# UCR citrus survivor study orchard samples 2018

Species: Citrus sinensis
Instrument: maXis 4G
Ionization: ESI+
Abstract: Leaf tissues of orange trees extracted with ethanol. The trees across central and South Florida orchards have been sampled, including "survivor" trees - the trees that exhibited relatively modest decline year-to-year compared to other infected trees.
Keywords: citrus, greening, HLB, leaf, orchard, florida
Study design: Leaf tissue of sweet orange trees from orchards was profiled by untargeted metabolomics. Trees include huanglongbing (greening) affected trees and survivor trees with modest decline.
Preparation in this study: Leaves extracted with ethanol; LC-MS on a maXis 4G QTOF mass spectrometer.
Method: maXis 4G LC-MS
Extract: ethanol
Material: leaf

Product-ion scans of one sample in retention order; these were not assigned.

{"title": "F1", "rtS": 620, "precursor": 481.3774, "mass": [479.350, 478.364, 478.338, 476.777, 476.272, 462.361, 440.313, 269.069, 252.079, 251.066, 216.184, 168.067, 157.088, 95.086], "rel_int": [59, 18, 27, 14, 22, 21, 15, 16, 46, 100, 15, 21, 15, 22]}

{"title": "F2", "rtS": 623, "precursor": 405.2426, "mass": [405.243, 403.183, 373.212, 267.107, 244.107, 243.101, 229.084, 227.070, 211.073, 197.058, 189.053, 185.057], "rel_int": [100, 2, 3, 2, 8, 42, 2, 7, 6, 2, 3, 2]}

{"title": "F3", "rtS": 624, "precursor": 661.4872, "mass": [661.488, 659.419, 659.310, 659.271, 658.403, 658.278, 498.150, 406.246, 405.244, 405.210, 271.095, 259.099, 243.101, 209.117], "rel_int": [100, 1, 1, 1, 1, 2, 1, 1, 1, 1, 1, 3, 1, 1]}

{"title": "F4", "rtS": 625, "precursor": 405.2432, "mass": [405.243, 403.229, 403.185, 374.219, 373.214, 335.123, 334.116, 244.104, 243.102, 228.079, 227.074, 213.055, 189.055, 183.082], "rel_int": [100, 3, 3, 2, 2, 4, 2, 4, 26, 2, 3, 2, 2, 2]}

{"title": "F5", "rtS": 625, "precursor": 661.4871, "mass": [661.488, 659.463, 659.378, 507.166, 403.194, 335.261, 334.117, 315.185, 265.085, 211.094, 161.133, 124.082, 121.029, 109.099], "rel_int": [100, 2, 1, 1, 1, 1, 1, 1, 1, 1, 1, 1, 2, 1]}

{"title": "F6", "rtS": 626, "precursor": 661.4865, "mass": [661.488, 658.417, 431.326, 403.187, 371.215, 331.157, 315.188, 265.273, 265.086, 229.088, 209.084, 199.113, 196.114, 145.100], "rel_int": [100, 7, 7, 8, 7, 8, 9, 5, 16, 7, 6, 6, 7, 6]}

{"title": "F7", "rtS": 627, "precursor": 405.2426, "mass": [405.244, 403.326, 403.280, 403.208, 345.241, 335.126, 281.119, 269.119, 189.055, 175.034, 159.041, 145.103, 135.116, 109.101], "rel_int": [100, 13, 18, 41, 23, 33, 16, 20, 61, 19, 13, 18, 15, 18]}

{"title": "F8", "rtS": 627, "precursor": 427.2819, "mass": [427.284, 425.381, 425.339, 409.380, 326.218, 325.215, 257.152, 191.178, 149.134, 145.104, 135.118, 107.085, 95.085, 81.071], "rel_int": [28, 6, 12, 4, 28, 100, 7, 4, 5, 9, 5, 5, 4, 5]}

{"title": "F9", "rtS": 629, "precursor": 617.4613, "mass": [617.461, 615.505, 615.439, 615.379, 615.304, 614.414, 609.654, 559.394, 491.376, 303.010, 281.080, 263.120, 177.129, 119.086], "rel_int": [100, 5, 5, 6, 4, 6, 4, 4, 5, 4, 5, 5, 6, 5]}

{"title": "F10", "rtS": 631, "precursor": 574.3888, "mass": [574.393, 556.383, 397.256, 396.255, 349.141, 345.243, 234.111, 167.052, 166.049, 161.131, 150.052, 121.100, 121.028, 81.032], "rel_int": [21, 10, 30, 100, 13, 23, 9, 8, 48, 12, 8, 9, 39, 9]}

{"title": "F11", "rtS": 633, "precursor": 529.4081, "mass": [529.411, 527.367, 527.241, 464.326, 427.145, 362.180, 257.078, 250.162, 240.054, 239.062, 221.050, 157.082, 153.160, 147.119], "rel_int": [100, 7, 5, 5, 5, 4, 5, 10, 4, 4, 4, 5, 4, 5]}

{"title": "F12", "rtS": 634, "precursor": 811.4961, "mass": [811.497, 809.529, 808.508, 807.526, 533.270, 520.302, 519.294, 339.284, 315.192, 250.160, 203.147, 183.043, 147.120, 97.027], "rel_int": [100, 8, 13, 25, 13, 5, 7, 4, 8, 6, 5, 4, 8, 4]}

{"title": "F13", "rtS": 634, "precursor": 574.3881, "mass": [574.383, 571.370, 412.250, 396.252, 349.143, 345.236, 328.195, 243.171, 229.097, 217.120, 166.051, 163.151, 121.027, 81.030], "rel_int": [44, 28, 31, 85, 71, 100, 31, 50, 30, 26, 43, 40, 33, 44]}

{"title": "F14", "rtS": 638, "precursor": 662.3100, "mass": [662.311, 660.418, 501.175, 500.170, 484.173, 432.109, 405.301, 377.266, 351.212, 306.145, 256.094, 228.135, 212.009, 184.011], "rel_int": [100, 19, 22, 44, 5, 10, 22, 12, 6, 8, 7, 20, 13, 5]}

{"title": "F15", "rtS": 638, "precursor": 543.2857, "mass": [543.285, 541.389, 405.298, 282.082, 273.058, 219.119, 218.119, 187.077, 185.056, 152.070, 141.069, 135.065, 134.060, 115.054], "rel_int": [76, 6, 4, 5, 27, 8, 38, 23, 5, 8, 5, 7, 100, 5]}

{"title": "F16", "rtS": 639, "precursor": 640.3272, "mass": [640.327, 398.259, 397.256, 396.254, 328.191, 234.113, 204.074, 203.070, 187.040, 175.039, 167.052, 166.050, 150.055, 121.028], "rel_int": [74, 4, 31, 100, 7, 5, 5, 37, 5, 8, 6, 62, 8, 12]}

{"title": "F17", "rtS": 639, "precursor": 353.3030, "mass": [353.301, 351.181, 351.145, 335.304, 332.304, 331.307, 331.281, 289.146, 235.094, 233.077, 217.989, 120.045, 81.069, 79.052], "rel_int": [100, 8, 10, 5, 8, 13, 6, 8, 4, 5, 5, 4, 8, 6]}

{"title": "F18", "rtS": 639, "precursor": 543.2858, "mass": [543.285, 541.541, 541.395, 541.288, 540.537, 284.298, 281.081, 258.030, 221.112, 218.121, 187.076, 161.132, 134.061, 93.068], "rel_int": [100, 18, 17, 34, 16, 15, 16, 16, 18, 53, 36, 17, 84, 21]}

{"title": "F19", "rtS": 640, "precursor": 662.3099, "mass": [662.313, 502.175, 501.178, 500.168, 432.102, 406.300, 405.299, 333.205, 283.120, 228.133, 212.010, 188.038, 184.012, 121.028], "rel_int": [66, 6, 9, 43, 6, 40, 100, 12, 8, 16, 9, 8, 5, 7]}

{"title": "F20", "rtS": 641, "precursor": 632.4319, "mass": [632.432, 630.420, 629.407, 406.303, 405.298, 397.253, 396.257, 329.192, 328.191, 166.050, 161.129, 150.054, 123.042, 121.028], "rel_int": [100, 10, 15, 10, 86, 12, 100, 11, 17, 63, 10, 20, 8, 19]}

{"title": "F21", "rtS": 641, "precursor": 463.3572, "mass": [463.353, 461.400, 461.341, 447.380, 445.369, 428.363, 427.360, 399.363, 381.355, 221.230, 175.111, 159.118, 133.103, 95.087], "rel_int": [100, 9, 8, 11, 21, 13, 27, 16, 12, 7, 7, 7, 7, 8]}

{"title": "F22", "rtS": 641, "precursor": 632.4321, "mass": [632.427, 630.465, 630.403, 629.456, 629.402, 406.300, 405.301, 397.265, 396.254, 179.141, 166.049, 161.131, 121.099, 121.031], "rel_int": [86, 34, 38, 17, 57, 45, 77, 24, 59, 18, 100, 40, 19, 50]}

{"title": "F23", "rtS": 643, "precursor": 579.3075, "mass": [579.307, 577.281, 562.293, 561.286, 549.289, 461.231, 461.194, 460.223, 433.204, 420.233, 419.228, 349.143, 266.088, 265.084], "rel_int": [100, 32, 6, 13, 10, 4, 3, 4, 6, 3, 3, 3, 4, 14]}

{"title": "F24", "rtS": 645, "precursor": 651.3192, "mass": [651.321, 649.308, 608.340, 607.328, 579.290, 578.294, 566.289, 550.308, 549.286, 475.212, 450.276, 422.249, 421.236, 407.224], "rel_int": [100, 20, 32, 40, 20, 67, 14, 15, 22, 15, 13, 30, 19, 39]}

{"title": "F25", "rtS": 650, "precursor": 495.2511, "mass": [495.253, 493.351, 493.304, 492.355, 336.140, 335.124, 303.154, 267.094, 265.084, 250.157, 185.107, 181.080, 146.062, 135.119], "rel_int": [100, 23, 8, 11, 6, 54, 7, 9, 23, 9, 9, 7, 6, 10]}

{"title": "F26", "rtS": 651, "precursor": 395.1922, "mass": [393.171, 383.161, 333.212, 245.083, 218.112, 209.078, 204.075, 203.071, 187.075, 187.038, 175.041, 161.099, 147.042, 134.059], "rel_int": [10, 12, 8, 8, 10, 10, 10, 100, 9, 18, 25, 8, 8, 34]}

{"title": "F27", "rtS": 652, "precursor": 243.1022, "mass": [243.103, 215.072, 213.058, 203.067, 201.054, 190.057, 189.055, 188.071, 187.042, 175.037, 173.064, 159.047, 132.051, 131.048], "rel_int": [100, 7, 7, 9, 17, 10, 74, 7, 13, 8, 15, 7, 7, 51]}

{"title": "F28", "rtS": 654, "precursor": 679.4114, "mass": [679.412, 677.492, 677.440, 554.513, 482.291, 302.153, 266.151, 240.139, 196.113, 182.096, 181.088, 180.081, 166.049, 121.029], "rel_int": [100, 6, 4, 5, 4, 6, 7, 6, 53, 6, 42, 5, 5, 22]}

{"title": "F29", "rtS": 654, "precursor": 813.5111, "mass": [813.513, 811.548, 810.534, 535.286, 520.294, 519.301, 317.213, 252.172, 250.158, 229.089, 217.117, 175.038, 161.133, 159.115], "rel_int": [100, 10, 7, 10, 4, 9, 5, 7, 11, 8, 6, 4, 5, 5]}

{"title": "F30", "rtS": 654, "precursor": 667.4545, "mass": [667.455, 665.494, 665.441, 664.938, 664.437, 581.382, 390.229, 389.229, 345.242, 335.261, 335.211, 334.208, 333.203, 247.129], "rel_int": [100, 3, 3, 4, 9, 2, 1, 10, 1, 4, 1, 5, 22, 1]}

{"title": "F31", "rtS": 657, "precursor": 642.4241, "mass": [642.424, 640.320, 639.460, 639.292, 622.476, 521.425, 419.211, 403.187, 396.258, 313.284, 313.145, 234.105, 189.057, 135.113], "rel_int": [100, 9, 6, 9, 6, 8, 7, 6, 11, 6, 10, 6, 9, 9]}

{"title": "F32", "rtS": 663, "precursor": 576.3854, "mass": [576.381, 574.401, 573.438, 415.281, 349.145, 346.250, 345.241, 319.203, 243.172, 195.098, 166.052, 149.100, 125.058, 89.059], "rel_int": [100, 11, 8, 8, 32, 14, 31, 6, 29, 10, 9, 7, 11, 8]}

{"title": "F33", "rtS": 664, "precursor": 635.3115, "mass": [635.310, 633.297, 590.272, 589.271, 588.257, 587.254, 340.115, 339.105, 338.102, 310.107, 310.071, 280.061, 252.175, 250.158], "rel_int": [100, 61, 36, 99, 12, 21, 15, 20, 96, 53, 13, 8, 18, 20]}

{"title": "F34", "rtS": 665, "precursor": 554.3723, "mass": [554.372, 552.494, 552.350, 551.635, 551.595, 551.322, 534.494, 381.206, 376.254, 375.252, 338.099, 251.128, 95.085, 89.061], "rel_int": [100, 4, 4, 8, 4, 6, 5, 6, 7, 10, 5, 4, 4, 5]}

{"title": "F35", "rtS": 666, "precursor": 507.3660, "mass": [507.368, 505.366, 504.374, 452.323, 313.271, 282.081, 281.079, 265.086, 252.132, 251.069, 229.082, 201.053, 188.104, 134.066], "rel_int": [100, 6, 3, 3, 3, 4, 9, 4, 3, 8, 7, 4, 5, 3]}

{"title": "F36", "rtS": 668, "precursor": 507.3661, "mass": [507.367, 505.428, 505.387, 393.218, 299.090, 281.079, 279.175, 269.127, 235.115, 229.142, 181.192, 155.107, 129.094, 85.067], "rel_int": [100, 6, 5, 5, 8, 35, 5, 5, 5, 5, 4, 8, 6, 5]}

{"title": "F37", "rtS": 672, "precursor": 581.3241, "mass": [581.324, 579.409, 579.356, 579.285, 375.215, 373.104, 350.147, 267.088, 267.067, 266.089, 265.084, 237.145, 169.189, 159.117], "rel_int": [100, 1, 1, 2, 1, 1, 1, 1, 1, 2, 12, 1, 1, 1]}

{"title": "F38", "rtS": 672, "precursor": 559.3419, "mass": [557.438, 542.337, 541.333, 523.322, 359.168, 333.118, 321.113, 317.121, 305.114, 299.239, 279.101, 267.099, 123.041, 109.100], "rel_int": [45, 41, 100, 19, 14, 13, 19, 22, 24, 16, 51, 10, 9, 12]}

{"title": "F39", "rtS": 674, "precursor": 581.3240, "mass": [581.325, 579.407, 564.357, 437.428, 339.234, 315.263, 303.107, 266.092, 265.086, 251.105, 209.081, 190.167, 106.048, 88.038], "rel_int": [100, 5, 2, 2, 3, 2, 2, 2, 27, 2, 2, 2, 2, 2]}

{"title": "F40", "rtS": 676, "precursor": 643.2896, "mass": [643.288, 641.540, 641.437, 465.316, 362.198, 352.089, 333.205, 283.114, 265.088, 243.113, 184.072, 179.146, 115.085, 93.069], "rel_int": [100, 25, 41, 17, 17, 20, 25, 19, 20, 27, 18, 18, 38, 25]}

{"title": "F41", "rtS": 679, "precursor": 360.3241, "mass": [360.326, 358.371, 301.077, 269.121, 245.119, 198.082, 197.913, 177.095, 172.020, 111.074, 101.061, 95.016, 80.948, 79.051], "rel_int": [100, 6, 5, 5, 5, 5, 5, 6, 5, 7, 5, 5, 9, 6]}

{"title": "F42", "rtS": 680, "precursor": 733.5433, "mass": [733.544, 731.504, 731.432, 731.371, 548.430, 536.505, 477.398, 466.269, 425.209, 413.267, 338.099, 252.171, 179.139, 157.107], "rel_int": [100, 1, 1, 1, 1, 1, 1, 1, 1, 1, 1, 1, 1, 1]}

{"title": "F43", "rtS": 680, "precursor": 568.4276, "mass": [568.431, 476.369, 265.202, 230.100, 229.084, 201.171, 197.132, 159.116, 157.101, 145.104, 143.085, 131.088, 125.057, 95.085], "rel_int": [100, 37, 18, 22, 32, 17, 34, 17, 18, 25, 16, 20, 16, 18]}

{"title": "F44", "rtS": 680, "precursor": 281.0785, "mass": [281.079, 266.263, 265.166, 263.122, 247.246, 241.888, 223.097, 220.126, 198.193, 180.134, 135.115, 121.045, 109.101, 83.071], "rel_int": [100, 9, 15, 10, 17, 11, 17, 17, 19, 17, 12, 14, 11, 13]}

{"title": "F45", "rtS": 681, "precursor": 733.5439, "mass": [733.544, 731.470, 675.329, 570.503, 510.210, 361.200, 353.280, 346.220, 338.102, 265.065, 260.108, 231.136, 201.133, 146.117], "rel_int": [100, 2, 1, 2, 1, 1, 1, 1, 2, 1, 1, 1, 1, 1]}

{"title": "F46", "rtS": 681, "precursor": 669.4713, "mass": [669.470, 667.333, 666.450, 666.368, 430.313, 428.302, 389.226, 345.245, 337.269, 334.208, 333.203, 243.173, 177.109, 125.056], "rel_int": [100, 5, 11, 3, 5, 4, 7, 5, 4, 6, 21, 4, 4, 3]}

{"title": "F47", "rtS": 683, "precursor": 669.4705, "mass": [669.470, 667.530, 667.451, 667.408, 666.485, 428.295, 389.227, 351.172, 349.141, 345.241, 335.225, 333.203, 133.083, 89.055], "rel_int": [100, 2, 3, 3, 2, 2, 8, 2, 3, 13, 2, 11, 4, 2]}

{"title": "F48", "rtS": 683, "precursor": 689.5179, "mass": [689.518, 687.543, 687.483, 686.453, 429.337, 405.225, 370.142, 353.221, 349.137, 229.090, 218.115, 213.073, 195.957, 134.061], "rel_int": [100, 2, 4, 2, 1, 1, 1, 1, 2, 1, 3, 1, 1, 2]}

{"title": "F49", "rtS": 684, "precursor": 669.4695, "mass": [669.470, 667.447, 667.366, 666.468, 583.399, 411.104, 391.245, 389.235, 349.143, 345.241, 335.219, 333.201, 243.173, 166.084], "rel_int": [100, 11, 4, 6, 5, 4, 5, 8, 5, 8, 11, 7, 7, 4]}

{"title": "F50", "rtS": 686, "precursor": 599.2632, "mass": [599.263, 597.608, 597.437, 597.332, 596.615, 596.431, 579.446, 571.226, 498.205, 484.181, 483.177, 345.241, 259.098, 135.116], "rel_int": [100, 1, 1, 1, 1, 1, 1, 1, 1, 1, 2, 2, 1, 1]}

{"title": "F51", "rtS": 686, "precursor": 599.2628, "mass": [599.263, 597.330, 596.594, 596.433, 571.233, 499.210, 498.203, 484.183, 483.177, 259.095], "rel_int": [100, 1, 1, 1, 2, 1, 2, 1, 3, 1]}

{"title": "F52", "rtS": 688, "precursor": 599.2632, "mass": [599.263, 597.346, 596.591, 571.228, 521.396, 498.194, 483.179, 345.246, 313.141, 259.099, 237.112, 201.168, 91.053, 83.048], "rel_int": [100, 2, 3, 4, 3, 2, 3, 3, 2, 2, 2, 3, 2, 2]}

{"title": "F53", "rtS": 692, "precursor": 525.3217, "mass": [525.322, 523.373, 523.304, 522.598, 491.330, 485.363, 333.091, 281.080, 268.114, 268.089, 265.085, 178.157, 163.147, 123.042], "rel_int": [100, 1, 7, 1, 2, 2, 1, 1, 1, 1, 3, 1, 1, 2]}

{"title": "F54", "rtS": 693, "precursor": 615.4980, "mass": [615.493, 613.463, 613.341, 612.465, 598.479, 524.463, 338.285, 337.273, 335.257, 261.224, 244.214, 123.040, 109.100, 107.083], "rel_int": [100, 9, 7, 5, 6, 5, 8, 11, 17, 6, 5, 6, 9, 8]}

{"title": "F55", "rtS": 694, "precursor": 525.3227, "mass": [525.324, 523.598, 523.381, 523.281, 523.250, 483.319, 466.420, 463.383, 346.014, 339.982, 337.162, 217.159, 165.095, 121.097], "rel_int": [100, 1, 1, 1, 1, 1, 2, 1, 1, 1, 2, 1, 1, 2]}

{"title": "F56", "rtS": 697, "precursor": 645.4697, "mass": [645.464, 643.456, 643.363, 519.409, 481.334, 463.359, 389.235, 353.068, 335.266, 335.219, 333.204, 265.085, 213.056, 133.101], "rel_int": [100, 28, 12, 12, 11, 9, 34, 10, 12, 17, 23, 16, 9, 11]}

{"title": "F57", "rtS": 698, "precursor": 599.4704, "mass": [599.466, 597.443, 581.459, 381.205, 345.246, 335.261, 259.200, 197.080, 181.090, 161.135, 135.115, 133.104, 107.086, 97.102], "rel_int": [100, 9, 20, 21, 18, 9, 9, 9, 9, 13, 11, 8, 9, 12]}

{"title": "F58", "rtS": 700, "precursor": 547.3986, "mass": [547.396, 545.426, 545.312, 545.279, 419.279, 319.152, 313.275, 298.351, 291.159, 235.135, 175.150, 161.103, 135.123, 133.101], "rel_int": [100, 22, 7, 8, 8, 7, 7, 9, 7, 10, 8, 9, 7, 9]}

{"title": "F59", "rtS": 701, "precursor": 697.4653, "mass": [697.468, 695.484, 695.232, 694.404, 623.199, 622.192, 576.515, 575.504, 574.483, 573.491, 419.241, 364.219, 363.212, 93.070], "rel_int": [100, 12, 6, 6, 9, 9, 6, 27, 18, 42, 20, 10, 22, 6]}

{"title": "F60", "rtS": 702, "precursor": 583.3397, "mass": [583.340, 581.330, 580.392, 513.252, 512.251, 424.245, 297.136, 266.085, 265.084, 243.176, 229.086, 161.135, 123.038, 93.069], "rel_int": [100, 9, 2, 3, 3, 2, 3, 3, 21, 2, 2, 2, 2, 2]}
